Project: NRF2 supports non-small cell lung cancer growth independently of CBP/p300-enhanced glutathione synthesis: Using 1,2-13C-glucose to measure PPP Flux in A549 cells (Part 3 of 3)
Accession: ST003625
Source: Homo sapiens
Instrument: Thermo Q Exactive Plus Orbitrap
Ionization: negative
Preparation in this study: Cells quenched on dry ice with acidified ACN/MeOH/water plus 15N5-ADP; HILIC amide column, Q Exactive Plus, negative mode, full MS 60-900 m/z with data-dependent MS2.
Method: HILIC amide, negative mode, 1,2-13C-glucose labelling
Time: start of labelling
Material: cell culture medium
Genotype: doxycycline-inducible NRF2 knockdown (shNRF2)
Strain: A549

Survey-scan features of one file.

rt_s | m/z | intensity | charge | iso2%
73 | 127.947 | 1.3e5 | - | -
73 | 265.075 | 8.5e5 | 1 | -
73 | 83.024 | 7.3e5 | - | -
73 | 107.043 | 1.0e5 | - | -
73 | 215.165 | 9.8e4 | - | -
74 | 154.993 | 2.4e5 | - | -
74 | 358.151 | 1.0e5 | - | -
74 | 119.016 | 1.1e6 | - | -
74 | 396.087 | 8.3e5 | 1 | -
74 | 433.017 | 3.7e5 | 1 | -
74 | 418.069 | 2.5e5 | - | -
74 | 507.056 | 2.2e5 | 1 | -
74 | 354.086 | 1.5e5 | - | -
74 | 471.126 | 1.4e5 | - | -
74 | 265.148 | 1.1e5 | - | -
74 | 429.079 | 1.0e5 | - | -
74 | 99.007 | 9.4e4 | - | -
74 | 466.114 | 9.1e4 | - | -
74 | 152.985 | 7.7e4 | - | -
74 | 227.128 | 7.4e4 | - | -
74 | 238.040 | 7.0e4 | - | -
74 | 231.135 | 8.8e5 | 1 | -
74 | 295.155 | 2.2e5 | - | -
74 | 443.958 | 2.0e5 | 1 | -
74 | 255.121 | 1.7e5 | - | -
74 | 415.095 | 1.4e5 | - | -
74 | 498.290 | 1.0e5 | - | -
74 | 200.999 | 1.0e5 | - | -
74 | 168.102 | 9.7e4 | - | -
74 | 287.086 | 7.9e4 | - | -
74 | 127.039 | 7.8e4 | - | -
74 | 128.045 | 7.7e4 | - | -
74 | 117.033 | 7.6e4 | - | -
74 | 136.039 | 6.7e4 | - | -
74 | 249.100 | 4.7e5 | - | -
74 | 208.054 | 3.4e5 | - | -
74 | 185.117 | 3.0e5 | - | -
74 | 136.990 | 2.9e5 | - | -
74 | 148.032 | 2.6e5 | - | -
74 | 211.097 | 2.5e5 | - | -
74 | 392.229 | 1.8e5 | - | -
74 | 101.034 | 1.8e5 | - | -
74 | 229.050 | 1.3e5 | - | -
74 | 416.939 | 1.3e5 | - | -
74 | 305.010 | 1.2e5 | - | -
74 | 398.124 | 1.1e5 | - | -
74 | 371.328 | 1.0e5 | - | -
74 | 145.086 | 1.0e5 | - | -
74 | 261.109 | 9.8e4 | - | -
74 | 223.097 | 9.7e4 | - | -
74 | 113.034 | 9.3e4 | - | -
74 | 194.038 | 9.2e4 | - | -
74 | 225.113 | 9.1e4 | - | -
74 | 440.196 | 8.9e4 | - | -
74 | 365.210 | 8.7e4 | - | -
74 | 159.914 | 8.7e4 | - | -
74 | 113.023 | 8.5e4 | - | -
74 | 149.060 | 7.9e4 | - | -
74 | 201.149 | 7.6e4 | - | -
74 | 243.160 | 7.0e4 | - | -
74 | 167.107 | 6.6e4 | - | -
75 | 88.011 | 8.6e5 | - | -
75 | 101.023 | 8.2e5 | 1 | -
75 | 115.039 | 5.1e5 | - | -
75 | 383.991 | 3.2e5 | - | -
75 | 255.114 | 2.9e5 | - | -
75 | 169.877 | 2.7e5 | - | -
75 | 159.065 | 1.8e5 | - | -
75 | 305.096 | 1.8e5 | - | -
75 | 356.972 | 1.4e5 | - | -
75 | 327.087 | 1.4e5 | - | -
75 | 348.042 | 1.0e5 | - | -
75 | 302.985 | 9.8e4 | - | -
75 | 257.939 | 9.3e4 | - | -
75 | 556.397 | 8.3e4 | - | -
75 | 619.393 | 7.9e4 | - | -
75 | 197.118 | 7.6e4 | - | -
75 | 185.045 | 6.9e4 | - | -
75 | 330.032 | 8.3e5 | 1 | -
75 | 117.927 | 6.6e5 | - | -
75 | 303.013 | 3.5e5 | - | -
75 | 425.123 | 2.2e5 | 1 | -
75 | 370.108 | 1.9e5 | - | -
75 | 187.133 | 1.4e5 | - | -
75 | 533.212 | 1.4e5 | - | -
75 | 274.048 | 1.3e5 | - | -
75 | 470.216 | 1.2e5 | - | -
75 | 187.060 | 1.2e5 | - | -
75 | 506.193 | 1.1e5 | - | -
75 | 159.102 | 1.0e5 | - | -
75 | 278.153 | 9.9e4 | - | -
75 | 185.081 | 9.4e4 | - | -
75 | 135.044 | 8.8e4 | - | -
75 | 181.086 | 8.5e4 | - | -
75 | 199.097 | 7.8e4 | - | -
75 | 195.102 | 7.7e4 | - | -
75 | 384.097 | 7.6e4 | - | -
75 | 96.968 | 7.6e4 | - | -
75 | 360.312 | 7.5e4 | - | -
75 | 229.134 | 7.1e4 | - | -
75 | 267.036 | 7.0e4 | - | -
75 | 301.051 | 7.0e4 | - | -
75 | 307.112 | 9.3e5 | 1 | -
75 | 101.060 | 8.2e5 | 1 | -
75 | 129.018 | 4.8e5 | - | -
75 | 305.172 | 1.6e5 | - | -
75 | 328.071 | 1.4e5 | - | -
75 | 298.060 | 1.1e5 | - | -
75 | 549.104 | 9.9e4 | - | -
75 | 125.899 | 8.7e4 | - | -
75 | 138.019 | 7.6e4 | - | -
75 | 341.102 | 7.2e4 | - | -
75 | 201.025 | 2.6e5 | - | -
75 | 100.932 | 1.4e5 | - | -
75 | 188.971 | 1.1e5 | - | -
75 | 220.995 | 9.7e4 | - | -
75 | 437.241 | 6.9e4 | - | -
76 | 249.025 | 2.5e5 | - | -
76 | 116.971 | 1.0e5 | - | -
76 | 300.076 | 7.7e4 | - | -
76 | 85.028 | 2.2e5 | - | -
76 | 196.011 | 1.2e5 | - | -
76 | 129.018 | 7.5e5 | 1 | -
76 | 278.000 | 2.3e5 | - | -
76 | 154.946 | 2.3e5 | - | -
76 | 173.003 | 2.1e5 | - | -
76 | 173.957 | 1.2e5 | - | -
76 | 250.981 | 1.0e5 | - | -
77 | 119.016 | 1.1e6 | - | -
77 | 235.953 | 1.0e6 | - | -
77 | 313.931 | 3.1e5 | - | -
77 | 232.925 | 2.0e5 | - | -
77 | 232.979 | 1.6e5 | - | -
77 | 130.956 | 1.1e5 | - | -
77 | 128.009 | 8.4e4 | - | -
77 | 174.954 | 8.3e4 | - | -
77 | 175.000 | 7.9e4 | - | -
77 | 369.097 | 6.7e4 | - | -
77 | 179.037 | 7.4e5 | - | -
77 | 218.006 | 2.5e5 | - | -
77 | 89.042 | 1.7e5 | - | -
77 | 134.035 | 7.8e5 | - | -
77 | 118.029 | 1.8e5 | - | -
77 | 88.003 | 6.7e4 | - | -
77 | 172.957 | 9.8e5 | - | -
77 | 127.000 | 9.3e5 | - | -
77 | 125.899 | 8.4e4 | - | -
77 | 136.025 | 7.6e4 | - | -
78 | 87.007 | 5.6e5 | - | -
78 | 143.070 | 2.5e5 | - | -
78 | 237.950 | 1.0e5 | - | -
78 | 153.030 | 1.1e5 | - | -
78 | 130.991 | 8.0e5 | - | -
78 | 60.031 | 1.5e5 | - | -
78 | 229.039 | 8.9e4 | - | -
78 | 314.930 | 8.9e4 | - | -
79 | 157.086 | 2.6e5 | - | -
79 | 213.055 | 1.7e5 | - | -
79 | 209.934 | 1.1e5 | - | -
79 | 299.006 | 9.3e4 | - | -
79 | 202.020 | 7.7e4 | - | -
79 | 80.915 | 7.0e5 | - | -
79 | 249.096 | 2.7e5 | - | -
79 | 145.050 | 1.7e5 | - | -
79 | 148.969 | 1.1e5 | - | -
79 | 60.019 | 2.3e5 | - | -
79 | 143.990 | 1.2e5 | - | -
80 | 248.847 | 4.8e5 | - | -
80 | 157.050 | 1.3e5 | - | -
80 | 91.029 | 7.3e5 | - | -
80 | 196.994 | 2.6e5 | - | -
80 | 120.019 | 8.3e4 | - | -
80 | 268.740 | 1.5e5 | - | -
80 | 348.960 | 9.7e4 | - | -
80 | 215.781 | 9.1e4 | - | -
80 | 178.814 | 8.6e4 | - | -
81 | 252.884 | 4.4e5 | - | -
81 | 257.733 | 1.3e5 | - | -
81 | 301.889 | 7.5e4 | - | -
81 | 142.916 | 7.1e4 | - | -
81 | 390.821 | 6.7e4 | - | -
81 | 127.000 | 9.2e5 | - | -
81 | 163.896 | 4.6e5 | - | -
81 | 259.731 | 1.2e5 | - | -
81 | 346.962 | 1.2e5 | - | -
81 | 332.859 | 1.1e5 | - | -
81 | 330.862 | 9.7e4 | - | -
81 | 169.849 | 7.9e4 | - | -
81 | 294.931 | 6.7e4 | 3 | -
81 | 165.894 | 5.3e5 | - | -
81 | 254.882 | 4.5e5 | - | -
81 | 211.826 | 2.4e5 | - | -
81 | 215.824 | 2.2e5 | - | -
81 | 248.952 | 1.9e5 | - | -
81 | 180.841 | 1.3e5 | - | -
81 | 122.024 | 9.6e4 | - | -
81 | 167.851 | 8.7e4 | - | -
82 | 213.825 | 2.8e5 | - | -
82 | 438.794 | 1.5e5 | - | -
82 | 213.783 | 1.3e5 | - | -
82 | 178.843 | 1.0e5 | - | -
82 | 392.819 | 9.1e4 | - | -
82 | 264.742 | 7.3e4 | - | -
82 | 211.786 | 7.1e4 | - | -
82 | 270.738 | 7.1e4 | - | -
82 | 249.100 | 5.3e5 | - | -
82 | 61.989 | 9.4e4 | - | -
82 | 398.034 | 9.3e4 | - | -
82 | 266.741 | 1.4e5 | - | -
83 | 123.055 | 3.0e5 | - | -
83 | 180.041 | 7.4e4 | - | -
84 | 135.970 | 1.1e6 | - | -
84 | 119.016 | 1.0e6 | - | -
84 | 248.846 | 5.3e5 | - | -
84 | 436.796 | 2.8e5 | - | -
85 | 127.000 | 1.0e6 | - | -
85 | 248.986 | 7.5e5 | - | -
85 | 72.992 | 3.6e5 | - | -
85 | 248.994 | 1.8e5 | - | -
85 | 61.971 | 1.2e5 | - | -
85 | 168.998 | 1.2e5 | - | -
85 | 130.991 | 8.1e5 | - | -
85 | 100.003 | 2.5e5 | - | -
85 | 146.907 | 1.3e5 | - | -
85 | 434.797 | 1.5e5 | - | -
85 | 365.267 | 8.4e4 | - | -
86 | 62.243 | 3.0e5 | - | -
86 | 116.971 | 9.6e4 | - | -
86 | 228.160 | 1.2e5 | - | -
86 | 379.252 | 1.0e5 | - | -
86 | 292.946 | 7.8e4 | - | -
86 | 227.092 | 1.1e5 | - | -
86 | 138.030 | 7.7e4 | - | -
86 | 305.023 | 7.1e4 | - | -
86 | 346.260 | 6.9e4 | - | -
87 | 268.094 | 7.0e4 | - | -
87 | 248.963 | 7.0e5 | - | -
87 | 256.961 | 1.0e5 | - | -
87 | 62.003 | 1.1e5 | - | -
87 | 169.833 | 1.1e5 | - | -
87 | 190.883 | 1.4e5 | - | -
87 | 273.883 | 6.7e4 | - | -
88 | 61.972 | 1.2e5 | - | -
88 | 111.080 | 1.0e5 | - | -
88 | 143.020 | 8.6e4 | - | -
88 | 370.916 | 8.7e4 | - | -
89 | 119.016 | 9.3e5 | - | -
89 | 135.970 | 9.6e5 | - | -
89 | 125.899 | 7.1e4 | - | -
90 | 249.002 | 8.1e4 | - | -
90 | 349.251 | 4.8e5 | 1 | -
90 | 61.019 | 1.8e5 | - | -
90 | 168.992 | 7.6e4 | - | -
90 | 200.023 | 7.3e4 | - | -
90 | 135.970 | 9.9e5 | - | -
90 | 119.016 | 9.4e5 | - | -
90 | 249.100 | 5.4e5 | - | -
90 | 155.070 | 3.1e5 | - | -
90 | 119.975 | 1.4e5 | - | -
90 | 229.020 | 8.9e4 | - | -
90 | 227.128 | 7.2e4 | - | -
91 | 135.970 | 1.0e6 | - | -
91 | 92.024 | 1.5e5 | - | -
91 | 168.998 | 3.1e5 | - | -
91 | 328.071 | 8.9e4 | - | -
92 | 116.971 | 9.8e4 | - | -
92 | 285.271 | 7.7e4 | - | -
93 | 116.933 | 2.2e5 | - | -
93 | 193.035 | 8.7e4 | - | -
93 | 127.000 | 9.4e5 | - | -
93 | 371.255 | 2.1e5 | - | -
93 | 168.998 | 2.1e5 | - | -
93 | 146.907 | 1.4e5 | - | -
93 | 61.019 | 1.2e5 | - | -
93 | 135.970 | 9.5e5 | - | -
93 | 109.039 | 3.8e5 | - | -
93 | 95.024 | 2.3e5 | - | -
93 | 267.047 | 1.7e5 | - | -
93 | 210.025 | 1.7e5 | - | -
93 | 137.023 | 8.4e4 | - | -
93 | 229.050 | 7.6e4 | - | -
93 | 248.846 | 5.4e5 | - | -
93 | 434.251 | 1.5e5 | 1 | -
93 | 249.002 | 7.6e4 | - | -
93 | 61.001 | 7.1e4 | - | -
94 | 119.016 | 1.0e6 | - | -
94 | 183.006 | 3.1e5 | - | -
95 | 207.050 | 2.9e5 | - | -
95 | 147.029 | 2.4e5 | - | -
95 | 185.003 | 9.3e4 | - | -
95 | 129.018 | 1.6e5 | - | -
95 | 257.939 | 7.3e4 | - | -
95 | 249.103 | 4.2e5 | - | -
95 | 173.117 | 1.2e5 | - | -
95 | 125.899 | 7.6e4 | - | -
96 | 95.980 | 9.4e4 | - | -
96 | 240.028 | 7.5e4 | - | -
96 | 249.002 | 7.7e4 | - | -
96 | 119.016 | 9.5e5 | - | -
96 | 90.017 | 7.1e5 | - | -
96 | 249.097 | 3.5e5 | - | -
96 | 209.045 | 2.6e5 | - | -
96 | 240.036 | 1.8e5 | - | -
97 | 177.040 | 2.4e5 | - | -
97 | 62.003 | 1.3e5 | - | -
97 | 99.007 | 7.0e4 | - | -
97 | 75.007 | 3.8e5 | - | -
98 | 135.970 | 1.0e6 | - | -
98 | 119.016 | 8.9e5 | - | -
98 | 111.019 | 2.0e5 | - | -
98 | 117.018 | 1.7e5 | - | -
98 | 248.847 | 5.2e5 | - | -
98 | 248.948 | 9.7e4 | - | -
99 | 174.996 | 2.2e5 | - | -
99 | 61.971 | 1.5e5 | - | -
99 | 237.061 | 1.3e5 | - | -
99 | 61.989 | 1.0e5 | - | -
99 | 185.081 | 8.3e4 | - | -
99 | 263.984 | 8.2e4 | - | -
99 | 92.024 | 1.2e5 | - | -
99 | 120.015 | 7.7e4 | - | -
100 | 248.984 | 7.5e5 | - | -
100 | 203.026 | 1.6e5 | - | -
100 | 120.037 | 1.6e5 | - | -
100 | 60.014 | 9.0e4 | - | -
100 | 119.016 | 9.6e5 | - | -
100 | 214.144 | 1.5e5 | - | -
100 | 89.014 | 5.8e5 | - | -
100 | 239.068 | 3.0e5 | - | -
100 | 270.074 | 2.9e5 | - | -
100 | 60.019 | 2.2e5 | - | -
100 | 172.021 | 2.1e5 | - | -
100 | 132.037 | 1.2e6 | - | -
100 | 248.990 | 2.9e5 | - | -
100 | 145.050 | 1.2e5 | - | -
101 | 87.007 | 5.2e5 | - | -
101 | 241.108 | 1.1e5 | - | -
101 | 249.101 | 5.2e5 | - | -
101 | 119.025 | 1.6e5 | - | -
101 | 220.060 | 1.6e5 | - | -
101 | 131.070 | 9.0e4 | - | -
101 | 247.080 | 6.7e4 | - | -
101 | 248.998 | 1.3e5 | - | -
101 | 222.052 | 1.1e5 | - | -
101 | 147.976 | 8.5e4 | - | -
102 | 119.016 | 9.1e5 | - | -
102 | 192.066 | 5.9e5 | 1 | -
102 | 248.842 | 3.1e5 | - | -
102 | 339.904 | 2.7e5 | - | -
102 | 162.939 | 8.4e4 | - | -
102 | 118.055 | 1.3e5 | - | -
102 | 73.028 | 5.4e5 | - | -
102 | 101.023 | 8.6e5 | 1 | -
102 | 217.020 | 6.1e5 | - | -
102 | 97.039 | 1.1e5 | - | -
102 | 125.899 | 7.0e4 | - | -
102 | 222.058 | 6.7e4 | - | -
103 | 130.991 | 8.2e5 | - | -
103 | 381.882 | 4.9e5 | - | -
103 | 279.160 | 2.2e5 | 1 | -
103 | 128.034 | 1.3e5 | - | -
103 | 225.052 | 2.6e5 | - | -
103 | 116.971 | 7.8e4 | - | -
103 | 266.078 | 7.1e4 | - | -
103 | 89.020 | 1.2e5 | - | -
103 | 122.024 | 6.8e4 | - | -
103 | 88.011 | 9.5e5 | - | -
104 | 60.031 | 1.3e5 | - | -
104 | 131.034 | 1.5e5 | - | -
104 | 95.979 | 8.6e4 | - | -
104 | 287.984 | 7.3e4 | - | -
104 | 118.021 | 2.8e5 | - | -
104 | 113.023 | 2.4e5 | - | -
104 | 184.084 | 1.7e5 | - | -
104 | 346.260 | 7.1e4 | - | -
104 | 117.048 | 6.9e4 | - | -
105 | 90.026 | 3.6e5 | - | -
105 | 116.933 | 2.3e5 | - | -
105 | 146.907 | 1.4e5 | - | -
105 | 60.001 | 1.4e5 | - | -
105 | 86.032 | 3.4e5 | - | -
105 | 216.027 | 1.0e5 | - | -
105 | 125.899 | 6.9e4 | - | -
105 | 237.950 | 6.7e4 | - | -
105 | 184.009 | 8.8e4 | - | -
106 | 255.047 | 9.7e4 | - | -
106 | 258.057 | 7.2e4 | - | -
106 | 127.000 | 8.8e5 | - | -
106 | 89.023 | 6.0e5 | - | -
106 | 89.014 | 4.6e5 | - | -
106 | 176.038 | 1.4e5 | - | -
106 | 133.041 | 9.0e4 | - | -
106 | 228.027 | 6.9e4 | - | -
106 | 150.048 | 7.2e5 | - | -
106 | 230.034 | 5.6e5 | - | -
106 | 71.013 | 3.8e5 | - | -
106 | 87.044 | 3.7e5 | - | -
106 | 72.016 | 2.4e5 | - | -
107 | 248.842 | 2.6e5 | - | -
108 | 257.054 | 1.0e6 | - | -
